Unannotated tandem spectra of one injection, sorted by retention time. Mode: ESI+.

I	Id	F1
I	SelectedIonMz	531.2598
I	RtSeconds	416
140.909/0.090
209.037/0.066
263.041/0.109
319.112/0.085
355.340/0.047
375.176/0.083
487.290/0.035
490.119/0.095
515.182/0.095
516.253/0.064
529.496/0.066
531.260/1.000
//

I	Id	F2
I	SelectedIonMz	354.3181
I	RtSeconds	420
111.062/0.151
128.097/0.172
131.085/0.187
232.915/0.166
314.290/0.116
331.303/1.000
332.296/0.264
354.320/0.151
//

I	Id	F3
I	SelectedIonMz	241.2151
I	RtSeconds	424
125.129/0.053
241.212/1.000
//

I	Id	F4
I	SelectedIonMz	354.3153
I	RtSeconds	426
97.104/0.234
121.065/0.224
124.081/0.454
147.078/0.463
183.154/0.171
233.001/0.268
241.077/0.244
283.880/0.332
308.225/0.185
314.087/0.224
314.289/0.122
331.296/0.127
354.314/1.000
//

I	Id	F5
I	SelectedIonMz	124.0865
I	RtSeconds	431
113.964/0.160
124.087/1.000
//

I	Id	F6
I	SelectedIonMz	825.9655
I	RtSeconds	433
129.106/0.067
194.001/0.107
229.919/0.115
245.892/0.085
263.900/0.138
315.903/0.099
337.909/0.105
339.957/0.123
353.269/0.073
358.054/0.083
377.904/0.113
378.874/0.065
407.868/0.091
469.897/0.075
563.925/0.077
581.933/0.073
693.981/0.105
695.939/0.107
767.495/0.101
768.467/0.097
823.097/0.067
825.971/1.000
//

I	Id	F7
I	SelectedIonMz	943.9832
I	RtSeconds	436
310.965/0.160
327.224/0.134
389.807/0.109
433.978/0.137
453.189/0.152
499.070/0.121
528.288/0.127
554.050/0.090
867.486/0.083
943.988/1.000
//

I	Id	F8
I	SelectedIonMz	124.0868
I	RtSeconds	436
107.060/0.121
124.087/1.000
//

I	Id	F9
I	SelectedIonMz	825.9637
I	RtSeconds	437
198.970/0.500
245.903/0.447
263.888/0.658
264.897/0.777
268.951/0.447
289.948/0.605
298.983/0.474
339.948/0.671
367.924/0.777
445.935/0.566
469.932/0.750
471.904/0.487
500.386/0.447
527.130/0.539
552.496/0.645
563.929/0.619
579.929/1.000
581.926/0.947
582.925/0.855
656.988/0.539
695.953/0.461
823.549/0.513
//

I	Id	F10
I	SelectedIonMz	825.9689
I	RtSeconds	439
151.149/0.257
176.054/0.196
193.995/0.253
229.908/0.192
245.898/0.273
293.936/0.261
317.943/0.167
345.225/0.241
350.881/0.208
427.902/0.049
449.908/0.176
497.217/0.143
523.475/0.139
583.927/0.127
599.950/0.159
651.744/0.122
693.960/0.114
695.926/0.139
756.039/0.131
790.003/0.147
825.969/1.000
//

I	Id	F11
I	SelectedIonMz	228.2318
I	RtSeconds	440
228.230/1.000
//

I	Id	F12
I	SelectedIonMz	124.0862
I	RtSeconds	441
84.047/0.037
124.088/1.000
//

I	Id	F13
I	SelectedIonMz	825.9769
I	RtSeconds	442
159.027/0.432
198.972/0.405
238.928/0.306
245.889/0.315
245.922/0.378
248.917/0.351
248.989/0.369
261.898/0.387
264.894/0.441
301.115/0.432
319.915/0.459
335.898/0.333
358.886/0.522
449.911/0.414
454.786/0.450
581.940/0.496
693.933/0.585
767.475/1.000
768.477/0.324
814.466/0.396
822.007/0.441
823.033/0.360
//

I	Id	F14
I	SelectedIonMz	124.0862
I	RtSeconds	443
123.958/0.042
124.086/1.000
//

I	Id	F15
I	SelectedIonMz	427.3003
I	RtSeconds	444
99.044/0.067
196.864/0.230
246.882/0.179
269.128/0.155
309.865/0.135
311.089/0.155
325.185/0.214
327.282/0.159
369.998/0.194
425.295/0.730
427.304/1.000
//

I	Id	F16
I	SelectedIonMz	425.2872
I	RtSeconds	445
190.962/0.130
254.819/0.155
298.853/0.127
425.284/1.000
//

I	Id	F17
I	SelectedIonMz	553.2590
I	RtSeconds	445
97.102/0.207
257.241/0.192
258.118/0.109
268.294/0.180
389.183/0.102
419.225/0.124
460.812/0.192
509.404/0.192
510.274/0.120
519.254/0.184
551.415/0.120
551.458/0.120
551.506/1.000
553.256/0.981
//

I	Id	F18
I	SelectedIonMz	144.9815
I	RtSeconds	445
103.955/0.104
121.939/0.082
121.965/1.000
122.078/0.029
122.919/0.098
131.954/0.047
144.981/0.870
//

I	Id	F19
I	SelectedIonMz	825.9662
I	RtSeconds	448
87.045/0.156
233.960/0.177
245.879/0.124
297.903/0.144
317.902/0.129
320.820/0.109
337.889/0.159
354.924/0.100
423.193/0.094
503.944/0.138
537.419/0.106
563.803/0.150
693.960/0.168
712.979/0.150
754.466/0.103
767.461/0.203
768.470/0.121
781.413/0.115
785.028/0.115
822.046/0.094
823.566/0.097
825.960/1.000
//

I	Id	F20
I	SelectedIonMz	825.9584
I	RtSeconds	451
176.024/0.212
198.979/0.168
250.908/0.135
267.881/0.139
283.948/0.237
318.903/0.146
335.924/0.168
405.909/0.117
468.915/0.164
477.853/0.131
503.268/0.128
551.500/0.226
582.905/0.120
583.281/0.150
692.790/0.117
693.950/0.135
730.144/0.128
739.448/0.124
767.471/0.288
823.367/0.128
824.380/0.142
825.966/1.000
//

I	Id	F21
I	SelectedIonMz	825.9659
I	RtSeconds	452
176.037/0.338
200.928/0.271
247.875/0.200
254.920/0.171
266.878/0.319
268.876/0.138
299.916/0.138
357.909/0.324
447.920/0.338
449.915/0.162
471.910/0.152
487.185/0.143
497.222/0.157
541.123/0.233
547.291/0.248
551.492/0.276
581.918/0.152
671.622/0.195
693.940/0.300
739.441/0.152
768.485/0.176
825.963/1.000
//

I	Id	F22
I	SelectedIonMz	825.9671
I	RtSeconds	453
226.944/0.088
231.195/0.169
245.910/0.103
247.892/0.088
289.020/0.141
337.921/0.067
346.928/0.103
359.911/0.086
375.905/0.141
449.889/0.107
450.938/0.124
469.931/0.072
511.924/0.062
559.935/0.098
593.544/0.076
713.950/0.088
753.157/0.107
769.466/0.122
779.047/0.086
823.469/0.062
823.549/0.181
825.966/1.000
//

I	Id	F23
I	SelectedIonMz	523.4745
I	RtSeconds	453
81.059/0.106
95.083/0.215
137.127/0.091
207.206/0.106
252.883/0.091
259.895/0.119
343.653/0.157
458.948/0.066
475.225/0.081
478.189/0.061
484.060/0.096
523.471/1.000
//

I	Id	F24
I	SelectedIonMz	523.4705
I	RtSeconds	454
95.085/0.098
123.095/0.019
124.092/0.107
226.955/0.072
383.273/0.100
428.218/0.053
455.136/0.079
487.169/0.091
521.296/0.023
523.464/1.000
//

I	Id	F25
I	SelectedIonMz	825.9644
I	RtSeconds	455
184.882/0.135
248.926/0.161
256.967/0.113
268.874/0.145
300.257/0.145
329.903/0.174
336.883/0.145
338.896/0.151
408.313/0.148
422.819/0.193
430.900/0.145
551.502/0.106
552.513/0.109
563.908/0.119
582.930/0.167
583.942/0.164
695.931/0.106
739.450/0.138
767.485/0.113
792.200/0.154
823.456/0.106
825.973/1.000
//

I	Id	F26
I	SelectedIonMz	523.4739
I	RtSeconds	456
97.101/0.188
111.113/0.175
123.117/0.136
203.114/0.117
382.735/0.117
383.217/0.094
411.149/0.084
441.206/0.175
523.473/1.000
//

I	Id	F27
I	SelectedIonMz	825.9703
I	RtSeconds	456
232.910/0.094
237.946/0.164
245.894/0.103
266.889/0.094
282.987/0.099
321.926/0.099
342.924/0.127
369.948/0.115
389.928/0.108
398.980/0.089
421.904/0.092
471.900/0.110
497.217/0.153
551.507/0.094
581.965/0.103
582.918/0.120
658.001/0.141
693.754/0.087
723.819/0.096
789.032/0.101
823.418/0.106
825.962/1.000
//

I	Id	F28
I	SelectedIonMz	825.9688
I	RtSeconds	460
109.099/0.521
198.971/0.500
200.928/0.404
235.971/0.553
243.902/0.447
250.907/0.564
281.915/0.542
335.911/0.468
358.882/0.521
429.913/0.500
447.928/0.372
475.252/0.351
491.892/0.458
551.542/0.511
553.521/0.489
559.503/0.383
583.909/0.351
584.927/0.606
625.386/0.553
739.442/0.553
767.475/1.000
822.462/0.553
//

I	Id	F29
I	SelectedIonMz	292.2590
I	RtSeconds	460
232.157/0.186
250.102/0.053
292.262/1.000
//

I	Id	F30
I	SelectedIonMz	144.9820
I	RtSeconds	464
103.957/0.302
121.965/1.000
122.959/0.113
123.162/0.023
131.962/0.123
144.979/0.528
//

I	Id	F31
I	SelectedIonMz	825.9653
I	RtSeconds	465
184.892/0.143
206.883/0.244
226.937/0.154
242.859/0.197
245.888/0.237
300.105/0.108
355.913/0.100
380.768/0.122
423.192/0.147
449.896/0.190
467.917/0.122
553.996/0.172
559.937/0.111
566.967/0.086
584.954/0.122
679.001/0.129
693.849/0.108
739.474/0.093
767.749/0.179
823.524/0.100
823.943/0.215
825.957/1.000
//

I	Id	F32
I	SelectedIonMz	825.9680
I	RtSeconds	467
228.905/0.132
243.113/0.228
245.880/0.079
247.886/0.108
262.064/0.105
266.878/0.117
355.911/0.099
357.131/0.143
425.037/0.117
433.209/0.143
443.218/0.117
497.288/0.117
524.458/0.085
581.970/0.117
610.728/0.175
742.460/0.111
767.374/0.149
769.159/0.088
807.378/0.117
823.468/0.102
824.362/0.070
825.970/1.000
//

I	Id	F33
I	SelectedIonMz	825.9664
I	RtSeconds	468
245.904/0.111
263.905/0.306
265.903/0.104
298.093/0.107
329.982/0.234
340.928/0.104
352.077/0.166
358.723/0.153
359.880/0.104
532.709/0.114
561.946/0.134
581.930/0.202
582.934/0.153
583.925/0.156
628.005/0.156
693.879/0.094
693.937/0.176
710.708/0.130
740.434/0.169
768.511/0.199
797.450/0.163
825.966/1.000
//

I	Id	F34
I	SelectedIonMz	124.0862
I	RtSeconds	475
105.949/0.019
124.086/1.000
//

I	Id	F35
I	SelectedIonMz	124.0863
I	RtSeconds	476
123.047/0.057
123.081/0.041
123.123/0.055
124.030/0.098
124.086/1.000
//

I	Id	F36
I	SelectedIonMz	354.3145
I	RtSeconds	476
101.041/0.409
179.148/0.307
252.989/0.235
287.283/0.157
295.280/0.223
313.268/0.265
313.298/0.590
331.302/1.000
332.310/0.590
333.289/0.145
//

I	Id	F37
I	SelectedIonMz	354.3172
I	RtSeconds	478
107.059/0.143
113.075/0.155
131.092/0.152
177.131/0.120
216.920/0.088
222.050/0.199
253.279/0.111
254.960/0.096
268.854/0.117
295.260/0.102
313.250/0.070
313.286/0.216
331.303/1.000
332.309/0.290
354.315/0.298
//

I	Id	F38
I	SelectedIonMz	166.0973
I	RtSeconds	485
83.065/1.000
124.039/0.537
124.088/0.575
138.064/0.987
//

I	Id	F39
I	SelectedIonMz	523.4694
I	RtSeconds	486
137.132/0.618
267.149/0.891
290.888/0.564
298.347/0.509
345.342/0.636
365.254/1.000
521.415/0.800
//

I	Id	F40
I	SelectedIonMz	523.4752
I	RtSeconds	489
95.088/1.000
207.206/0.299
335.139/0.323
386.172/0.236
403.171/0.315
455.188/0.205
477.256/0.197
480.452/0.244
521.151/0.268
521.373/0.205
//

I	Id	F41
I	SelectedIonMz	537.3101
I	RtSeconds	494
140.066/0.019
140.961/0.065
228.983/0.056
231.076/0.067
242.847/0.051
282.282/0.072
284.295/0.057
299.301/0.074
334.969/0.053
335.951/0.068
379.056/0.029
488.818/0.065
498.285/0.042
501.382/0.039
522.280/0.067
537.312/1.000
//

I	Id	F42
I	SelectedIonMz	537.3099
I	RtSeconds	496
135.073/0.118
215.116/0.101
223.125/0.105
237.104/0.071
281.279/0.075
297.277/0.077
298.975/0.156
366.769/0.090
405.144/0.111
406.302/0.124
466.833/0.094
475.428/0.056
477.295/0.107
517.241/0.101
534.334/0.060
537.311/1.000
//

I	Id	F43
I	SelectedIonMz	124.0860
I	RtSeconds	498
107.059/0.037
124.086/1.000
//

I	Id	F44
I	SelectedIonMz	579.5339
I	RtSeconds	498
81.070/0.098
244.117/0.114
263.272/0.144
278.032/0.046
409.972/0.170
437.183/0.157
441.139/0.144
519.242/0.118
537.293/0.049
579.534/1.000
//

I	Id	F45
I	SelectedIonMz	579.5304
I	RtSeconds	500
95.087/0.903
97.125/0.347
111.081/0.219
175.125/0.056
253.100/0.240
267.117/0.275
282.283/0.230
295.311/0.184
337.174/0.143
421.172/0.173
579.525/1.000
//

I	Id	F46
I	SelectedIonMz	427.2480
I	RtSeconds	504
107.043/0.169
109.103/0.309
180.981/0.134
196.002/0.178
197.013/0.222
208.105/0.137
213.008/0.195
229.938/0.111
230.005/0.102
231.009/0.108
253.126/0.058
261.071/0.169
265.071/0.079
283.066/0.137
299.065/0.122
306.989/0.166
331.128/0.146
346.168/0.181
347.172/0.146
422.231/0.058
422.992/0.032
427.253/1.000
//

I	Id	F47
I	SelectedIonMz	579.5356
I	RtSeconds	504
95.085/0.179
97.103/0.134
106.038/0.193
269.132/0.118
281.280/0.146
383.285/0.202
406.826/0.143
531.143/0.098
542.143/0.123
579.536/1.000
//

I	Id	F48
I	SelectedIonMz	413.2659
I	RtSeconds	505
185.882/0.037
189.009/0.094
210.111/0.090
237.104/0.086
259.237/0.118
301.131/0.083
411.094/0.079
413.263/1.000
//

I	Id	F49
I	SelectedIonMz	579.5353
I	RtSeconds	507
97.103/0.148
101.059/0.189
107.964/0.092
202.095/0.156
206.893/0.181
222.862/0.097
240.885/0.059
333.043/0.100
356.317/0.075
381.301/0.106
383.999/0.106
464.355/0.064
528.375/0.092
548.504/0.106
579.527/1.000
//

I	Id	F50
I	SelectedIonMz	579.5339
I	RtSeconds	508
95.083/0.125
97.101/0.079
99.079/0.101
178.820/0.089
182.994/0.096
190.043/0.103
243.931/0.086
260.173/0.096
343.129/0.101
345.205/0.086
362.804/0.084
371.233/0.156
539.229/0.053
579.529/1.000
//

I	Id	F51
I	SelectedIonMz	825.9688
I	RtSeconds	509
176.986/0.150
228.884/0.260
238.959/0.194
245.892/0.225
247.888/0.286
300.953/0.176
319.094/0.220
355.906/0.185
358.890/0.264
447.914/0.198
515.161/0.163
527.160/0.145
539.282/0.163
539.919/0.181
581.922/0.203
657.954/0.203
676.974/0.150
693.781/0.145
693.949/0.260
777.546/0.194
823.555/0.211
825.967/1.000
//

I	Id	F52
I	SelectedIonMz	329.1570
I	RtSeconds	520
90.978/0.236
94.074/0.146
162.905/0.134
207.122/0.143
208.115/0.188
268.162/0.092
270.278/0.096
284.810/0.086
286.288/0.102
329.158/1.000
//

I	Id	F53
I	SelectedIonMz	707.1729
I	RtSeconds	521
132.975/0.085
198.079/0.071
282.040/0.082
285.816/0.080
291.219/0.092
299.260/0.066
328.148/0.100
361.035/0.131
368.909/0.071
372.102/0.066
417.298/0.067
437.725/0.069
445.115/0.092
447.093/0.080
464.143/0.090
515.347/0.092
531.829/0.069
538.495/0.158
634.653/0.077
704.189/0.090
704.410/0.076
707.169/1.000
//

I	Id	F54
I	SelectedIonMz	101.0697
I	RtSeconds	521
100.110/0.194
100.946/0.177
101.070/1.000
101.195/0.037
101.225/0.034
//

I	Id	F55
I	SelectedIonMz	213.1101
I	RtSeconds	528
93.074/0.357
129.986/0.272
161.137/0.213
169.173/0.051
213.112/1.000
//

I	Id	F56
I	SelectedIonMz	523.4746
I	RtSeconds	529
95.087/0.132
97.103/0.218
109.099/0.186
123.115/0.023
181.080/0.052
190.884/0.107
199.169/0.146
243.224/0.025
251.123/0.144
256.261/0.094
311.199/0.144
365.228/0.136
451.313/0.029
520.314/0.046
520.549/0.094
521.281/0.046
521.365/0.044
523.469/1.000
//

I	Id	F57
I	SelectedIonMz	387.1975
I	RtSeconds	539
141.094/0.051
341.188/0.265
344.206/0.192
385.084/0.162
385.183/0.397
385.250/0.154
385.393/0.214
387.193/1.000
//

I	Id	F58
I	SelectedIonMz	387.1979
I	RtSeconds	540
153.055/0.259
167.115/0.132
254.247/0.188
341.188/0.158
342.760/0.192
385.262/0.192
387.201/1.000
//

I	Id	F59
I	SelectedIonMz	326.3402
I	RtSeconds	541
256.268/0.110
326.340/1.000
//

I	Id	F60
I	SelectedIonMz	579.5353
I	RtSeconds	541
97.093/0.175
111.122/0.157
210.093/0.125
241.080/0.127
250.895/0.127
285.807/0.092
301.253/0.122
307.216/0.120
341.311/0.155
357.251/0.092
381.292/0.142
495.988/0.097
517.992/0.085
524.536/0.135
561.299/0.102
577.535/0.080
579.533/1.000
//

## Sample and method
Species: Staphylococcus aureus
Acquired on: maXis
Preparation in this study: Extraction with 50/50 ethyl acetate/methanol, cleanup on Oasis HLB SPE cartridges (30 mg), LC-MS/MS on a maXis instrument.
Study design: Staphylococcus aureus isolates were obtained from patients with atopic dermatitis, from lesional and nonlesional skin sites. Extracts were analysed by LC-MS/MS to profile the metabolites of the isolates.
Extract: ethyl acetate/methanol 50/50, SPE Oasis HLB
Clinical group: atopic dermatitis
Material: bacterial isolate extract
Title: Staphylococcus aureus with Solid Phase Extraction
